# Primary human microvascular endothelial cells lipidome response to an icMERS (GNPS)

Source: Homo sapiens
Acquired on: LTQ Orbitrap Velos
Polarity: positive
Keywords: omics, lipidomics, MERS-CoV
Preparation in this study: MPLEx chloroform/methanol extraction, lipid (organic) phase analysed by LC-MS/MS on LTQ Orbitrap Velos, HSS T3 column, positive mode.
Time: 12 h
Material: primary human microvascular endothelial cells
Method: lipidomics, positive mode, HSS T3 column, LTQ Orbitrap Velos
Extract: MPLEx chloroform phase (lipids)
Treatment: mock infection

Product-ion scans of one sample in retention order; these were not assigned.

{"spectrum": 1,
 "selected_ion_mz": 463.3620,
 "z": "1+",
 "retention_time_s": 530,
 "peak_mz": [334.6701,376.2719,403.2754,405.2491,407.0836,417.3248,418.2599,444.3573,445.2816,446.1761],
 "relInt": [6,100,5,10,13,5,9,4,37,28]}

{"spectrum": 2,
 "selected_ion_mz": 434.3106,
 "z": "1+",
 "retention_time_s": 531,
 "peak_mz": [123.1032,165.1858,202.0973,332.1824,333.1666,334.6589,350.2215,351.2824,364.7858,371.1707,374.2589,376.2062,384.7990,388.3519,389.1563,392.2450,399.3984,402.2113,415.2951,416.2962,417.1771,425.7035],
 "relInt": [5,5,7,8,8,20,26,5,5,7,8,45,10,6,10,5,7,5,7,100,36,7]}

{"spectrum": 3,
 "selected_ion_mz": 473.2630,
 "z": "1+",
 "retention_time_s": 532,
 "peak_mz": [278.2927,283.1356,315.2389,359.2311,360.2126,361.2521,372.1890,387.2709,408.8092,415.1479,417.2646,425.3903,427.3330,428.3557,455.3416,456.2609,464.8136],
 "relInt": [4,8,9,13,29,17,4,6,14,8,10,4,28,16,19,10,100]}

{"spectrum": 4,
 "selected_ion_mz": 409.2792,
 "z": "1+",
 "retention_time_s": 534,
 "peak_mz": [255.2576,277.2390,280.2068,293.2075,321.3863,326.2877,327.1541,335.3045,336.1672,349.2624,351.2701,353.1428,363.3116,365.3292,373.2294,390.4350,391.2547,392.2359,393.2679,394.3315,395.4433,409.2763],
 "relInt": [7,7,6,9,6,8,16,7,16,7,8,6,6,6,11,6,90,100,5,17,5,43]}

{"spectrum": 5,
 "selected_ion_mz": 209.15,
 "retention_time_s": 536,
 "peak_mz": [100.1116,109.1008,121.1012,123.1163,125.0960,135.0800,135.1163,139.1115,139.1226,149.0230,149.0594,149.1322,153.0908,153.1272,163.1473,165.1635,167.1064,182.1902,191.1062,191.1425,191.1788,209.1532],
 "relInt": [2,1,1,1,1,2,1,1,1,1,1,1,1,1,1,1,1,1,1,2,1,100]}

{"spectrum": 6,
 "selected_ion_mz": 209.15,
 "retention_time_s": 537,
 "peak_mz": [113.0276,121.1411,123.0774,125.0639,139.1022,149.1336,151.1244,153.0700,163.2068,167.1527,173.1187,181.1723,191.1508],
 "relInt": [4,15,13,7,10,25,7,30,14,19,5,10,100]}

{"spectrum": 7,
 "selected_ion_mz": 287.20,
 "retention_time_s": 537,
 "peak_mz": [95.0848,135.0802,149.0594,163.1116,165.0545,203.1064,213.1269,215.1425,217.1223,217.1585,227.1425,227.1798,229.1584,231.1376,241.1583,241.1942,245.1528,245.1891,259.2049,269.1532,269.1894,287.1996],
 "relInt": [1,1,6,1,1,1,2,1,1,2,1,1,2,3,1,2,2,3,2,2,13,100]}

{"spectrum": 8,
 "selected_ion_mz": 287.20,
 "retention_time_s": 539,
 "peak_mz": [149.0705,163.1682,165.1670,203.1245,213.1197,215.1786,217.1321,227.1619,229.1244,231.1503,241.1617,243.2690,245.1393,251.1353,259.1711,269.1938,270.1938],
 "relInt": [9,5,6,6,5,6,10,15,11,18,14,8,19,6,20,100,10]}

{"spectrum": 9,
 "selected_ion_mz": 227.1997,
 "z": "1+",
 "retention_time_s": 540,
 "peak_mz": [99.1045,127.1262,151.1967,165.1337,169.1203,191.1898,209.1548,210.2150],
 "relInt": [4,6,5,6,5,100,29,12]}

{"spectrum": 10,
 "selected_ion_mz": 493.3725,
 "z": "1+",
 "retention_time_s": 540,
 "peak_mz": [102.1272],
 "relInt": [100]}

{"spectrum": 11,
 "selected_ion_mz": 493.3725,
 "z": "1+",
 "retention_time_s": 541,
 "peak_mz": [102.1062,325.1922,375.2550,376.8171,381.3170,392.2423,393.3185,405.3592,433.3666,435.3638,448.3767,457.5027,461.3741,475.3745,476.3061,484.2997,484.9768],
 "relInt": [100,4,8,5,14,91,6,4,10,15,13,5,5,59,35,9,9]}

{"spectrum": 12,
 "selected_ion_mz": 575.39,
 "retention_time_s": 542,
 "peak_mz": [515.3465,558.3129,559.3412],
 "relInt": [23,100,26]}

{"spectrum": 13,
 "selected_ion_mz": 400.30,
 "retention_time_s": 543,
 "peak_mz": [98.9835,101.0954,143.0100,199.0725,200.0760,271.1539,299.1619,300.1649,316.2015],
 "relInt": [9,9,19,100,54,5,14,33,13]}

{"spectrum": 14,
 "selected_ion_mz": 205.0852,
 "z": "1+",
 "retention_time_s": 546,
 "peak_mz": [95.1247,109.1038,121.0685,135.0873,149.0869,159.1548,161.1729,163.1967,175.1828,177.0736,187.2137],
 "relInt": [9,17,22,48,100,7,7,27,4,32,39]}

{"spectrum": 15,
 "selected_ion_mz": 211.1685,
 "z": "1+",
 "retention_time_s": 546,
 "peak_mz": [95.0487,95.0850,97.1007,99.0800,109.0644,109.1008,111.1164,113.0592,123.0801,123.1165,127.0750,137.0958,137.1323,141.0907,151.1115,151.1475,155.1064,165.1634,193.1219,193.1586,211.1688],
 "relInt": [1,9,5,1,4,15,2,2,9,8,12,4,1,8,3,1,3,17,1,3,100]}

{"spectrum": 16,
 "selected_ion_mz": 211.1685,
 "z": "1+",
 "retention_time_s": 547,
 "peak_mz": [69.1022,71.0935,83.1179,85.0833,95.1015,97.1344,109.1119,123.0966,127.0486,137.1068,141.0970,147.0931,151.1758,155.0672,165.1803,175.1619,193.1225],
 "relInt": [6,6,11,5,9,12,25,21,16,10,19,5,6,14,100,5,49]}

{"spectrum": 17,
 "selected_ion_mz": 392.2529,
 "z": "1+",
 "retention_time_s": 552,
 "peak_mz": [207.1123,308.1958,374.2425,392.2529],
 "relInt": [6,100,39,21]}

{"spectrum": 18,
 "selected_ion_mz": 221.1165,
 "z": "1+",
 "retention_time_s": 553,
 "peak_mz": [137.0594,147.0801,151.0751,151.1112,161.0960,165.0542,165.0908,175.1114,179.1062,193.1218,203.1062,203.1426,221.1168],
 "relInt": [6,2,3,1,1,27,2,3,13,11,2,2,100]}

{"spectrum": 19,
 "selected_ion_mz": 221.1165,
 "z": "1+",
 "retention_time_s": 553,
 "peak_mz": [163.1067,165.0393,179.1233,193.0890,203.1075],
 "relInt": [5,100,9,12,36]}

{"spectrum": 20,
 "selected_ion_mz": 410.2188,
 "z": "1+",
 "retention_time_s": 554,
 "peak_mz": [243.0891,326.1624,327.1430,327.1726,328.1499,336.1465,337.1497,392.2094,393.2126,410.2196],
 "relInt": [2,11,4,2,1,9,2,2,1,100]}

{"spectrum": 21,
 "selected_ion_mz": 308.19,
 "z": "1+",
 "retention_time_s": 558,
 "peak_mz": [102.0908,207.1123,224.1388,290.1858],
 "relInt": [6,100,62,6]}

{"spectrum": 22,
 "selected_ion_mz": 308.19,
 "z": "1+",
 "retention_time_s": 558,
 "peak_mz": [207.0973,224.1569,225.1226,290.2419,291.1943],
 "relInt": [100,48,10,31,21]}

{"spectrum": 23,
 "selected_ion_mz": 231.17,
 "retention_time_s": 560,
 "peak_mz": [109.0983,123.0952,133.1530,135.1219,147.1235,149.0967,153.1359,161.1036,171.1749,173.1706,175.0681,185.1486,189.1404,203.1322,213.1496,214.1752],
 "relInt": [70,7,6,72,7,48,5,35,8,8,100,5,36,47,34,4]}

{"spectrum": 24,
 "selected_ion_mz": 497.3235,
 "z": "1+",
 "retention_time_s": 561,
 "peak_mz": [209.1247,249.1876,265.2032,283.1221,365.2523,366.8560,379.1872,395.2743,410.2147,423.3077,437.3888,438.7899,439.3930,451.2447,452.4002,461.3690,465.2289,467.2272,469.3771,479.3546,480.2856,488.4940],
 "relInt": [8,9,11,8,9,10,9,8,69,11,33,10,34,8,21,14,11,28,9,100,43,29]}

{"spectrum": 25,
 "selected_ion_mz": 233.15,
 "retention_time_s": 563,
 "peak_mz": [107.1338,109.0945,111.1149,121.1186,135.0559,137.1705,147.1497,149.0892,151.1881,159.1353,163.1091,173.2247,175.1203,177.1517,187.1933,189.2075,191.2019,205.1635,215.1256],
 "relInt": [5,9,6,6,49,10,5,71,4,5,66,6,15,53,12,7,29,37,100]}

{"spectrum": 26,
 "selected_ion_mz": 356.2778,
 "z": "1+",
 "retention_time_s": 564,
 "peak_mz": [227.1451,234.1185,300.0752,320.2271,339.2436],
 "relInt": [100,5,6,4,72]}

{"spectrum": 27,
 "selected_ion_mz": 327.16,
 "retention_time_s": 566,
 "peak_mz": [149.0594,177.0541,205.0853,309.1476],
 "relInt": [28,11,100,40]}

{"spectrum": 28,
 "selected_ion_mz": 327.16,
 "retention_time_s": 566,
 "peak_mz": [149.0653,205.0775,309.1183],
 "relInt": [18,100,44]}

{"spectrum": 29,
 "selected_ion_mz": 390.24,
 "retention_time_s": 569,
 "peak_mz": [223.0777,306.1942,307.1234,362.2242,372.2426],
 "relInt": [4,100,16,6,4]}

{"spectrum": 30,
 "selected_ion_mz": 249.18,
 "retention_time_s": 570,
 "peak_mz": [109.0990,127.1132,135.1178,149.1105,161.1837,163.1754,165.1065,175.1328,176.1636,179.1375,189.1277,191.1174,193.1320,203.2253,221.2570,231.1468],
 "relInt": [5,4,9,8,6,7,5,12,5,17,6,6,11,8,5,100]}

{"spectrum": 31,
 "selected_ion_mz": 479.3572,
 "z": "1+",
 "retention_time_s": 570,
 "peak_mz": [102.1274,161.0357,163.0514,179.0464,193.0619,245.0928,273.0274,308.1960,367.0686,367.2690,374.2426,392.2532,423.1320,424.1364,447.1672],
 "relInt": [7,8,24,20,46,4,4,73,6,4,43,100,83,5,7]}

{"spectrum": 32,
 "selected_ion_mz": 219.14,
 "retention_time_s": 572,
 "peak_mz": [107.0877,109.1044,131.0915,135.0821,149.0870,159.0665,163.1704,173.2071,175.1817,177.1379,191.1993,201.1351],
 "relInt": [5,5,5,22,37,7,37,11,12,20,20,100]}

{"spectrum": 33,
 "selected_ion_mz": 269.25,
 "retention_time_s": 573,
 "peak_mz": [95.1006,109.0881,123.1337,127.1032,137.1234,149.1296,151.1716,163.1609,177.2247,191.1699,193.1802,195.1125,205.2003,207.2192,209.2395,211.2568,213.2380,223.2111,227.1495,233.2496,251.2049],
 "relInt": [5,31,31,30,22,7,7,11,9,14,7,7,5,5,6,5,9,13,7,93,100]}

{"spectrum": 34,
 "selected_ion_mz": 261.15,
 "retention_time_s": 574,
 "peak_mz": [135.0713,139.0905,149.0627,175.1368,177.1443,187.1841,189.1922,191.1149,201.2011,203.2046,205.1279,215.1619,219.2330,233.1718,243.2011],
 "relInt": [4,11,9,6,7,6,4,20,8,8,13,32,9,13,100]}

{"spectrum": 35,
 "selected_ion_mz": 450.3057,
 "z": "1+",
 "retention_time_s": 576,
 "peak_mz": [392.2457,405.2426,432.3377,433.2628],
 "relInt": [100,8,12,8]}

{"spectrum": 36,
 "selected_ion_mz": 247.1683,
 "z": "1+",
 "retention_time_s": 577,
 "peak_mz": [125.0957,135.0801,147.0802,149.0593,149.0957,159.0800,161.0959,163.0749,163.1114,173.0956,175.1112,177.0905,187.1113,189.1269,191.1062,191.1430,201.1269,203.1425,219.1373,219.1737,229.1580,247.1684],
 "relInt": [4,8,2,9,5,2,2,4,6,4,4,25,3,4,23,1,7,3,3,2,16,100]}

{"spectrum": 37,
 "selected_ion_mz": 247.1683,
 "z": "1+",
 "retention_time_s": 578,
 "peak_mz": [125.1072,135.0820,149.1254,163.1530,173.1434,175.2075,177.1152,187.1496,189.1223,191.1693,201.2065,203.2112,205.1101,219.1705,229.1933],
 "relInt": [6,16,14,7,6,8,47,7,14,74,8,7,5,10,100]}

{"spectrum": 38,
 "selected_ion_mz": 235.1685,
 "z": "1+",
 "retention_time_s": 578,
 "peak_mz": [95.0849,97.1006,113.0593,123.0436,123.1165,135.0800,137.0594,147.0801,149.0592,149.0956,151.0749,161.0958,165.0906,175.1112,179.1061,189.1270,189.1634,193.1217,207.1739,217.1220,217.1581,235.1690],
 "relInt": [4,7,5,10,4,11,11,8,9,4,28,10,36,11,25,5,5,8,7,5,11,100]}

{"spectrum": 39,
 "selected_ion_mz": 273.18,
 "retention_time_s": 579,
 "peak_mz": [149.1405,151.1069,163.1854,171.0955,189.1277,199.1155,203.1694,215.1842,217.1109,227.1454,229.1573,231.1708,245.2291,255.1750],
 "relInt": [11,7,4,5,5,4,6,8,40,5,7,9,10,100]}

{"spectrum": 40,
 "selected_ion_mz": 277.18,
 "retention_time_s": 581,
 "peak_mz": [149.1328,155.1099,165.1185,193.0760,219.2016,221.1471,231.1508,233.2083,249.2472,259.1940],
 "relInt": [5,17,10,7,4,100,5,4,6,27]}

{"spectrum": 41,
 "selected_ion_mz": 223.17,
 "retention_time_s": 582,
 "peak_mz": [137.0591,139.0751,153.0907,167.0600,167.1063,194.1257,223.1687],
 "relInt": [1,3,3,1,2,1,100]}

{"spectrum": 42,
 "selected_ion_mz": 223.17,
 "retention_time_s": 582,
 "peak_mz": [123.1379,139.1830,147.1487,149.1296,151.1751,165.1434,166.1118,167.1262,177.1828,181.0249,187.2206,195.1155,205.1668,207.1826],
 "relInt": [8,14,11,10,4,21,6,20,17,4,9,7,100,5]}

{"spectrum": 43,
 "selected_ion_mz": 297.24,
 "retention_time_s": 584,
 "peak_mz": [99.0925,140.1393,155.1305,165.1579,175.0613,233.1703,251.1993,261.2211,279.2184],
 "relInt": [23,17,11,5,19,10,13,10,100]}

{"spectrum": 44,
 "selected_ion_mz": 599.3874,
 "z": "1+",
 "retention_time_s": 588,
 "peak_mz": [159.1109,166.1302,184.1298,202.1182,216.0978,298.1887,302.1917,385.2820,416.1976,424.3781,467.3588,499.3228,538.2009,541.3521,581.3467,582.4166],
 "relInt": [6,5,20,4,94,100,37,71,45,5,91,18,8,4,9,10]}

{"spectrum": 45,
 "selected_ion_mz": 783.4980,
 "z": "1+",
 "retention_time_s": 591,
 "peak_mz": [374.2947,391.2816,392.2461,393.0113,397.2664,765.4178,766.4534,774.9072,775.6244],
 "relInt": [11,10,100,4,5,10,9,4,4]}

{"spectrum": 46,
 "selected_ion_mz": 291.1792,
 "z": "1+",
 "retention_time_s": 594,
 "peak_mz": [133.1062,149.1035,151.0696,163.1388,169.2182,179.0268,207.0645,217.1717,221.1494,229.1893,231.0334,233.2222,235.0120,245.1934,249.1971,255.0943,273.1848],
 "relInt": [5,8,20,5,20,25,6,5,20,5,4,4,97,10,5,5,100]}

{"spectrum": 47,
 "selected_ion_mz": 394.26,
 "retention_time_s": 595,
 "peak_mz": [308.1961,309.1995,310.2018,374.2424,376.2488,394.2592],
 "relInt": [15,41,100,4,72,77]}

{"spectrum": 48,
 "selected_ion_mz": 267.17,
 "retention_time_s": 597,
 "peak_mz": [99.0031,155.0604,209.2223,211.1207,225.2332,231.1793,249.2161],
 "relInt": [7,21,6,100,5,9,23]}

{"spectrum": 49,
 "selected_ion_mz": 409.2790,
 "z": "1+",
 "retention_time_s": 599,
 "peak_mz": [109.1006,113.0442,123.0806,135.0788,137.0964,140.1078,140.1431,149.0595,209.1439,213.0096,254.7835,289.0121,321.2082,334.2806,338.2283,345.3089,373.3062],
 "relInt": [54,28,42,34,56,55,39,97,35,31,32,29,39,35,32,43,100]}

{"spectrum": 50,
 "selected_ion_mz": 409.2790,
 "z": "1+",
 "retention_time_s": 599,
 "peak_mz": [185.1660,279.2687,293.2562,307.2504,335.0923,336.1870,349.2546,351.2554,363.2723,373.3408,374.2954,391.2788,392.2584,409.2751],
 "relInt": [5,5,6,5,4,4,9,9,15,9,6,100,45,31]}

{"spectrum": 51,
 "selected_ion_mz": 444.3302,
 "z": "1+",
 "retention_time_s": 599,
 "peak_mz": [121.0644,133.0856,147.0801,165.0906,177.1116,209.1167,227.1270,233.1893,271.1535,277.2155,315.1792,427.3040],
 "relInt": [34,50,6,51,9,24,6,17,6,30,100,11]}

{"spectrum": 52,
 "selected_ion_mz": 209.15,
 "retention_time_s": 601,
 "peak_mz": [111.1480,121.0823,123.1188,125.1587,135.1574,139.1713,149.1051,151.0986,163.1409,165.1353,167.1208,181.1333,182.2111,191.1122],
 "relInt": [5,26,9,8,10,13,31,14,17,11,18,12,6,100]}

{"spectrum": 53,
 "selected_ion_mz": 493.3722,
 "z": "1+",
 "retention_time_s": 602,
 "peak_mz": [102.1272],
 "relInt": [100]}

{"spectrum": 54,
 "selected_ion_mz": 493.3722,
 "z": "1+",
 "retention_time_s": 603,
 "peak_mz": [102.1098,374.3763,375.2774,381.3198,392.2640,433.3389,435.3991,447.3810,448.3404,475.3437,476.4096,484.7672],
 "relInt": [83,4,5,4,100,8,6,4,10,37,22,9]}

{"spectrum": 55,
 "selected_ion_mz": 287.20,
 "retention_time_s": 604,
 "peak_mz": [109.1193,149.0672,163.0981,165.1459,177.1572,189.1931,191.2180,201.2030,203.1952,213.2474,215.1917,217.2278,227.1713,229.2011,231.0865,241.2634,243.3024,245.1580,251.1372,259.2387,269.1856,270.2709],
 "relInt": [4,16,8,8,5,4,4,4,8,7,7,8,10,11,20,16,6,20,6,15,100,8]}

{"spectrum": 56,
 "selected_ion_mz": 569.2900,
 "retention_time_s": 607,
 "peak_mz": [135.0204,173.0636,265.1208,283.1159,285.1633,325.1996,327.2208,457.3049,486.3276,497.1142,509.4690,551.4352,552.3626,560.2703,560.9826],
 "relInt": [32,5,19,6,57,63,27,5,7,12,4,8,7,100,32]}

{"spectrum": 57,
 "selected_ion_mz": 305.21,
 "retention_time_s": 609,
 "peak_mz": [109.1007,121.1007,123.0801,123.1164,127.0750,135.0797,137.1320,147.1162,149.0594,155.1426,165.0903,165.1268,175.1113,177.0905,183.1375,189.0902,259.1677,259.2050,269.1895,287.1638,287.1996,305.2096],
 "relInt": [10,11,13,50,5,8,10,7,43,7,8,13,5,9,21,6,5,5,7,7,31,100]}

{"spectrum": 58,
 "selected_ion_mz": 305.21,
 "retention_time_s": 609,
 "peak_mz": [121.0867,123.1214,149.0847,151.1361,165.1416,183.1301,189.2022,231.1557,245.1655,247.1631,249.1259,259.2277,269.2292,277.2386,287.2253],
 "relInt": [4,24,10,5,14,39,5,6,7,6,8,14,8,5,100]}

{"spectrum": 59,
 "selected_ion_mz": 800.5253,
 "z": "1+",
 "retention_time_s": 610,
 "peak_mz": [112.8551,133.0855,227.2002,228.2038,255.2317,281.1448,307.2646,348.9331,364.1818,450.0231,501.4076,550.6272,649.2836],
 "relInt": [11,35,100,18,55,14,23,12,14,11,16,15,14]}

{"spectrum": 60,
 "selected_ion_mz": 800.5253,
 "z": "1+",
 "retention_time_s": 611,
 "peak_mz": [227.2107,255.2341,256.1760,409.2678,427.7899,615.5808,670.5526,688.8241,694.3282,724.3998,742.4541,753.0280,765.5627,766.3453,768.7648,770.2715,771.0452,778.1658,782.7708,783.5850,791.5087,792.2550],
 "relInt": [25,12,11,5,4,8,8,8,6,6,7,5,39,4,5,16,9,4,39,100,76,22]}

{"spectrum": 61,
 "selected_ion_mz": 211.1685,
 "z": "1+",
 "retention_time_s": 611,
 "peak_mz": [95.0489,95.0850,97.1007,99.0799,109.0644,109.1008,111.1164,113.0593,119.0483,123.0801,123.1165,127.0751,128.1068,137.0958,137.1324,141.0907,151.1112,151.1480,155.1063,165.1634,193.1581,211.1689],
 "relInt": [2,19,7,2,7,30,3,4,1,17,15,21,2,7,2,12,4,2,4,24,4,100]}

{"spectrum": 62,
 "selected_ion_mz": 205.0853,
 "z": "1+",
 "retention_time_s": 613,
 "peak_mz": [109.1157,121.0914,135.0688,148.9929,161.2079,163.1545,177.1263,187.1765],
 "relInt": [22,10,56,100,7,43,13,26]}

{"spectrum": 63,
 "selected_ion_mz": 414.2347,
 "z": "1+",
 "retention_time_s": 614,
 "peak_mz": [267.2872,271.2474,312.3769,313.3313,314.2530,325.3773,351.3576,353.2412,354.2772,356.2283,357.2065,358.4133,369.0984,379.3431,382.3966,395.3854,396.3202,397.2589,406.0247],
 "relInt": [6,5,4,6,8,5,19,5,9,13,7,6,50,16,5,13,67,100,12]}
